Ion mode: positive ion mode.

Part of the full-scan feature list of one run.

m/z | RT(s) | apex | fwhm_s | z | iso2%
113.964 | 15 | 4.6e1 | 6 | - | -
130.969 | 37 | 4.6e1 | 24 | - | -
146.170 | 41 | 5.4e1 | 5 | - | -
123.041 | 42 | 4.2e1 | 4 | - | -
182.963 | 43 | 3.5e2 | 4 | - | -
640.891 | 43 | 3.4e2 | 3 | - | -
641.881 | 43 | 2.7e2 | 4 | - | -
382.932 | 43 | 2.3e2 | 2 | - | -
225.991 | 43 | 2.1e2 | 4 | 1 | -
224.993 | 43 | 1.8e2 | 4 | - | -
383.933 | 43 | 1.5e2 | 4 | - | -
702.795 | 43 | 6.7e1 | 3 | - | -
386.921 | 43 | 6.5e1 | 2 | - | -
214.916 | 43 | 6.1e1 | 5 | - | -
525.902 | 43 | 6.0e1 | 3 | - | -
441.882 | 43 | 5.4e1 | 3 | - | -
754.865 | 43 | 5.3e1 | 3 | - | -
100.027 | 43 | 5.3e1 | 5 | - | -
584.895 | 43 | 4.1e1 | 4 | - | -
223.989 | 43 | 5.4e2 | 5 | - | -
111.012 | 43 | 3.2e2 | 5 | - | -
200.974 | 43 | 3.0e2 | 4 | - | -
638.888 | 43 | 3.0e2 | 3 | - | -
112.008 | 43 | 2.9e2 | 5 | - | -
140.964 | 43 | 2.8e2 | 6 | - | -
254.945 | 43 | 2.7e2 | 4 | - | -
639.888 | 43 | 2.4e2 | 3 | - | -
413.887 | 43 | 2.3e2 | 4 | - | -
642.886 | 43 | 2.0e2 | 3 | - | -
670.845 | 43 | 1.8e2 | 3 | - | -
384.934 | 43 | 1.6e2 | 4 | - | -
128.021 | 43 | 1.4e2 | 4 | - | -
268.952 | 43 | 1.4e2 | 4 | - | -
114.991 | 43 | 1.3e2 | 5 | - | -
643.875 | 43 | 1.2e2 | 3 | - | -
414.889 | 43 | 1.2e2 | 3 | - | -
202.975 | 43 | 1.1e2 | 4 | - | -
415.883 | 43 | 1.0e2 | 4 | - | -
201.978 | 43 | 9.9e1 | 3 | - | -
112.971 | 43 | 9.8e1 | 4 | - | -
231.929 | 43 | 9.6e1 | 4 | - | -
129.037 | 43 | 9.5e1 | 5 | - | -
700.800 | 43 | 9.0e1 | 4 | - | -
255.944 | 43 | 8.6e1 | 3 | - | -
270.951 | 43 | 8.4e1 | 4 | - | -
526.910 | 43 | 8.1e1 | 4 | - | -
555.864 | 43 | 6.7e1 | 2 | - | -
610.894 | 43 | 5.1e1 | 3 | - | -
450.902 | 43 | 5.0e1 | 4 | - | -
110.265 | 43 | 4.8e1 | 4 | - | -
213.918 | 44 | 2.4e2 | 4 | - | -
671.837 | 44 | 2.4e2 | 4 | 1 | 43
151.038 | 44 | 1.5e2 | 4 | - | -
183.965 | 44 | 1.2e2 | 2 | - | -
412.929 | 44 | 7.4e1 | 3 | - | -
141.964 | 44 | 6.4e1 | 4 | - | -
411.929 | 44 | 6.3e1 | 3 | - | -
269.953 | 44 | 6.2e1 | 4 | - | -
556.865 | 44 | 4.8e1 | 3 | - | -
327.903 | 44 | 4.5e1 | 3 | - | -
498.909 | 44 | 4.3e1 | 4 | - | -
296.947 | 44 | 5.9e1 | 4 | - | -
645.853 | 44 | 4.0e1 | 4 | - | -
320.868 | 46 | 9.2e2 | 2 | - | -
526.761 | 47 | 3.0e2 | 3 | - | -
442.802 | 47 | 2.4e2 | 3 | - | -
544.733 | 47 | 2.2e2 | 3 | - | -
358.838 | 47 | 1.1e2 | 3 | - | -
610.720 | 47 | 9.1e1 | 3 | - | -
542.735 | 47 | 4.7e2 | 3 | - | -
274.879 | 47 | 3.2e2 | 4 | - | -
700.640 | 47 | 1.9e2 | 2 | - | -
190.915 | 47 | 1.4e2 | 3 | - | -
290.849 | 48 | 2.5e3 | 4 | - | -
206.884 | 48 | 1.5e3 | 4 | - | -
122.925 | 48 | 9.3e2 | 3 | - | -
292.850 | 48 | 8.2e2 | 4 | - | -
208.888 | 48 | 4.5e2 | 4 | - | -
460.773 | 48 | 2.0e2 | 3 | - | -
124.926 | 48 | 1.8e2 | 3 | - | -
548.695 | 48 | 1.8e2 | 2 | - | -
634.657 | 48 | 1.3e2 | 3 | - | -
860.545 | 48 | 4.9e1 | 3 | - | -
448.758 | 48 | 1.5e2 | 3 | - | -
706.607 | 48 | 9.1e1 | 3 | - | -
960.490 | 48 | 7.6e1 | 2 | - | -
1034.459 | 48 | 4.7e1 | 3 | - | -
910.514 | 48 | 4.4e1 | 2 | - | -
204.874 | 49 | 2.5e2 | 2 | - | -
185.035 | 50 | 3.4e2 | 2 | - | -
171.020 | 50 | 2.8e2 | 2 | - | -
166.921 | 50 | 9.0e1 | 2 | - | -
446.764 | 50 | 1.3e2 | 3 | - | -
105.113 | 50 | 8.8e1 | 2 | - | -
430.797 | 50 | 5.9e1 | 2 | - | -
186.020 | 51 | 2.1e2 | 2 | - | -
184.075 | 51 | 1.5e2 | 2 | - | -
130.049 | 51 | 4.2e2 | 4 | - | -
102.055 | 51 | 1.3e2 | 3 | - | -
134.049 | 51 | 7.9e1 | 5 | - | -
215.020 | 52 | 2.1e2 | 4 | - | -
148.061 | 52 | 5.0e2 | 4 | - | -
147.078 | 52 | 2.2e2 | 4 | - | -
219.029 | 52 | 1.6e2 | 5 | - | -
118.087 | 52 | 7.1e1 | 3 | - | -
455.119 | 54 | 4.9e2 | 3 | 1 | -
159.056 | 54 | 5.0e1 | 3 | - | -
138.052 | 54 | 5.1e2 | 3 | - | -
139.059 | 54 | 7.4e1 | 2 | - | -
263.019 | 55 | 5.6e2 | 8 | - | -
116.070 | 55 | 3.4e2 | 2 | - | -
247.049 | 55 | 1.0e2 | 6 | - | -
265.022 | 55 | 4.7e1 | 3 | - | -
543.136 | 56 | 6.1e2 | 3 | - | -
490.183 | 56 | 3.0e2 | 4 | - | -
127.040 | 56 | 1.9e2 | 3 | - | -
1065.314 | 56 | 1.6e2 | 3 | 1 | -
707.221 | 56 | 1.2e2 | 3 | - | -
783.222 | 56 | 1.2e2 | 2 | - | -
161.095 | 56 | 8.2e1 | 4 | - | -
696.229 | 56 | 5.7e1 | 2 | - | -
382.086 | 56 | 7.9e2 | 4 | - | -
723.200 | 56 | 4.2e2 | 3 | 1 | -
276.121 | 56 | 3.2e2 | 3 | - | -
145.053 | 56 | 1.1e2 | 3 | - | -
738.157 | 56 | 9.8e1 | 3 | - | -
123.058 | 56 | 8.9e1 | 3 | - | -
366.116 | 56 | 8.4e1 | 5 | - | -
383.084 | 57 | 6.3e2 | 4 | 1 | -
365.107 | 57 | 5.8e2 | 4 | - | -
503.214 | 57 | 1.2e2 | 3 | 1 | -
484.122 | 57 | 1.1e2 | 3 | - | -
643.174 | 57 | 8.0e1 | 3 | - | -
1201.234 | 57 | 4.7e1 | 3 | - | -
859.132 | 58 | 9.7e1 | 5 | - | -
118.087 | 58 | 1.4e2 | 3 | - | -
517.013 | 58 | 1.3e2 | 7 | - | -
613.170 | 59 | 4.9e1 | 5 | - | -
277.036 | 59 | 1.1e2 | 3 | - | -
242.996 | 63 | 1.0e2 | 6 | - | -
247.047 | 64 | 4.6e1 | 4 | - | -
242.992 | 64 | 1.2e2 | 6 | - | -
277.972 | 68 | 7.4e1 | 6 | - | -
118.086 | 79 | 1.3e2 | 5 | - | -
348.071 | 79 | 7.9e2 | 3 | 1 | -
484.119 | 79 | 1.4e2 | 2 | - | -
364.074 | 80 | 7.1e1 | 3 | - | -
161.095 | 80 | 4.8e1 | 3 | - | -
185.010 | 81 | 7.4e1 | 7 | - | -
263.019 | 81 | 4.0e1 | 5 | - | -
150.060 | 85 | 9.6e1 | 7 | - | -
133.034 | 86 | 4.9e1 | 6 | - | -
169.015 | 90 | 9.3e1 | 7 | - | -
242.994 | 90 | 9.2e1 | 7 | - | -
157.016 | 90 | 4.3e1 | 13 | - | -
440.989 | 92 | 4.6e1 | 7 | - | -
437.982 | 92 | 1.5e2 | 5 | - | -
129.019 | 92 | 1.4e2 | 8 | - | -
139.004 | 93 | 1.5e2 | 6 | - | -
438.982 | 93 | 1.2e2 | 4 | - | -
111.010 | 93 | 4.7e1 | 7 | - | -
230.993 | 94 | 5.1e1 | 4 | - | -
337.094 | 100 | 5.3e1 | 8 | - | -
228.970 | 100 | 5.5e1 | 8 | - | -
141.961 | 103 | 5.5e1 | 12 | - | -
170.083 | 106 | 4.3e1 | 5 | 1 | -
124.051 | 107 | 4.1e1 | 5 | - | -
165.054 | 107 | 4.1e2 | 6 | - | -
123.044 | 107 | 4.0e2 | 5 | - | -
166.061 | 107 | 6.3e1 | 3 | - | -
322.085 | 108 | 2.9e2 | 4 | - | -
643.173 | 108 | 2.0e2 | 3 | - | -
330.064 | 108 | 6.2e1 | 3 | - | -
130.052 | 108 | 5.5e1 | 7 | - | -
332.138 | 109 | 1.9e2 | 3 | - | -
141.963 | 110 | 5.5e1 | 10 | - | -
130.969 | 110 | 4.1e1 | 5 | - | -
113.035 | 110 | 4.5e1 | 4 | - | -
136.076 | 112 | 1.5e2 | 4 | - | -
307.081 | 113 | 4.4e2 | 4 | 2 | -
182.080 | 113 | 4.2e2 | 3 | 1 | -
613.161 | 113 | 3.3e2 | 3 | 1 | -
484.120 | 113 | 1.2e2 | 3 | - | -
308.085 | 113 | 1.1e2 | 4 | - | -
307.580 | 113 | 1.1e2 | 3 | - | -
147.047 | 113 | 5.0e1 | 5 | - | -
666.085 | 113 | 4.6e1 | 5 | 1 | -
101.024 | 113 | 1.0e2 | 4 | - | -
308.091 | 113 | 8.5e1 | 4 | - | -
346.059 | 113 | 6.6e1 | 3 | - | -
355.079 | 113 | 6.4e1 | 4 | - | -
241.156 | 115 | 5.3e1 | 5 | - | -
348.076 | 118 | 2.1e2 | 3 | - | -
136.063 | 119 | 2.1e2 | 3 | 1 | -
269.110 | 119 | 2.0e2 | 4 | - | -
152.059 | 122 | 5.9e1 | 4 | - | -
132.099 | 123 | 5.1e2 | 3 | - | -
133.107 | 123 | 4.8e1 | 4 | - | -
141.962 | 125 | 5.3e1 | 20 | - | -
346.114 | 126 | 8.7e1 | 4 | - | -
